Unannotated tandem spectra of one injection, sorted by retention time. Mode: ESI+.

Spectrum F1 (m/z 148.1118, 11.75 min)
mz	Abundance [%]
123.9645	100.00
148.1120	33.08
64.9280	19.43
105.9553	5.83
135.1063	3.33
124.9694	3.23

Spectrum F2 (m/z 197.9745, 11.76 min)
mz	Abundance [%]
90.9772	100.00
74.0972	34.67
100.0762	10.51
62.9827	8.32
129.9893	6.97

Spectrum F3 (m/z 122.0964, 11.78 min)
mz	Abundance [%]
122.0966	100.00
83.0618	1.65

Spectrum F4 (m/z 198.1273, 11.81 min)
mz	Abundance [%]
90.9772	100.00
198.1277	61.52
74.0971	21.09
100.0762	6.50
62.9826	5.48
129.9889	4.23

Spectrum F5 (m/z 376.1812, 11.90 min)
mz	Abundance [%]
251.1190	100.00
213.1022	27.49
145.0415	23.25
233.1123	20.12
69.0706	15.01
252.1224	14.87
177.0457	12.57
163.0525	11.94
376.1808	11.63
251.0956	5.62
214.1072	5.18
89.0611	3.22
92.1174	3.16

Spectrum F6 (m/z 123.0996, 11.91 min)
mz	Abundance [%]
123.1012	100.00
83.0610	47.83
92.1166	10.24

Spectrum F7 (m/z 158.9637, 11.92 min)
mz	Abundance [%]
90.9772	100.00
72.0815	16.11

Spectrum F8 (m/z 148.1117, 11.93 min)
mz	Abundance [%]
123.9646	100.00
148.1121	43.58
64.9281	19.36
105.9554	6.82
135.1047	5.55
124.9697	3.27

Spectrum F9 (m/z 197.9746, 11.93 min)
mz	Abundance [%]
90.9773	100.00
74.0972	26.39
62.9827	9.31
100.0762	8.30
129.9893	6.48

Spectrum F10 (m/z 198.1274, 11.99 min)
mz	Abundance [%]
90.9772	100.00
198.1277	65.58
74.0972	19.51
100.0762	7.62
62.9827	6.41
129.9890	3.64

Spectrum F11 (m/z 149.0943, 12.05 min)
mz	Abundance [%]
67.0299	100.00
108.0686	27.00
107.0608	7.90
149.0944	4.03
68.0333	3.74
109.0776	3.68

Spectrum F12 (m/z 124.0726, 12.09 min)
mz	Abundance [%]
82.0532	100.00
83.0610	25.12
83.0569	6.17
84.0570	3.65
122.0725	3.52

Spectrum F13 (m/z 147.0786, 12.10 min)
mz	Abundance [%]
67.0298	100.00
108.0685	33.25
147.0789	8.97
107.0607	7.81
105.0451	4.80
66.0346	3.41

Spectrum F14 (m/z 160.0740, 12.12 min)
mz	Abundance [%]
120.0559	100.00
79.0298	48.88
68.0503	30.79
93.0453	29.25
121.0648	10.91
138.0664	5.40
66.0346	4.51
134.0716	3.46

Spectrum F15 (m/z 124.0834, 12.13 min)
mz	Abundance [%]
124.0872	100.00
82.0532	83.64
83.0611	16.43
83.0565	4.08
84.0563	4.02

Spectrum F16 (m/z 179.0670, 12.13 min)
mz	Abundance [%]
137.0822	100.00
95.0609	21.83
138.0864	6.17
68.0502	4.68
120.0559	4.06

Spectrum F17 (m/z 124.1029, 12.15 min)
mz	Abundance [%]
82.0532	100.00
83.0610	13.50
83.0564	5.81
84.0564	4.70

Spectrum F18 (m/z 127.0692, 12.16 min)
mz	Abundance [%]
84.0562	100.00
83.0610	32.32
125.0907	14.15
85.0596	4.01

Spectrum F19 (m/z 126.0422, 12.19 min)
mz	Abundance [%]
124.0871	100.00
84.0562	51.95
83.0617	31.01
83.0570	9.97
82.0539	5.58

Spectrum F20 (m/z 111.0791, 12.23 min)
mz	Abundance [%]
70.0533	100.00
71.0373	66.11
69.0455	6.29
83.0611	4.96
111.0800	3.82
55.0187	3.63
84.0688	3.43

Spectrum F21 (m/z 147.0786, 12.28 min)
mz	Abundance [%]
67.0298	100.00
108.0686	21.42
147.0790	15.08
105.0451	8.98
107.0607	5.20

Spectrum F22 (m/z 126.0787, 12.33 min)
mz	Abundance [%]
84.0562	100.00
124.0871	58.30
83.0618	23.73
83.0571	15.04
82.0531	8.74
83.0511	3.44

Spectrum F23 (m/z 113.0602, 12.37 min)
mz	Abundance [%]
70.0533	100.00
71.0373	62.26
111.0556	9.55
83.0609	7.17
69.0455	4.04
110.0715	4.04

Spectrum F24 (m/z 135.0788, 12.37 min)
mz	Abundance [%]
93.0452	100.00
94.0531	93.36
135.0793	71.29
95.0619	17.05
84.0325	11.09
68.0383	3.91
54.0351	3.50
67.0430	3.36
108.0699	3.09
83.0255	3.07

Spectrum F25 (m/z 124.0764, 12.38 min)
mz	Abundance [%]
82.0532	100.00
84.0563	10.22
83.0611	7.63
83.0565	5.85

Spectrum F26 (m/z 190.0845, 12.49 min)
mz	Abundance [%]
149.0821	100.00
67.0299	39.14
121.0643	13.21
148.0630	7.09
120.0572	6.29
148.0754	6.23
107.0617	5.48
154.0346	5.23
91.0305	4.97
150.0885	4.61
112.0636	4.53

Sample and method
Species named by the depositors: Law enforcement seizures, Powder
This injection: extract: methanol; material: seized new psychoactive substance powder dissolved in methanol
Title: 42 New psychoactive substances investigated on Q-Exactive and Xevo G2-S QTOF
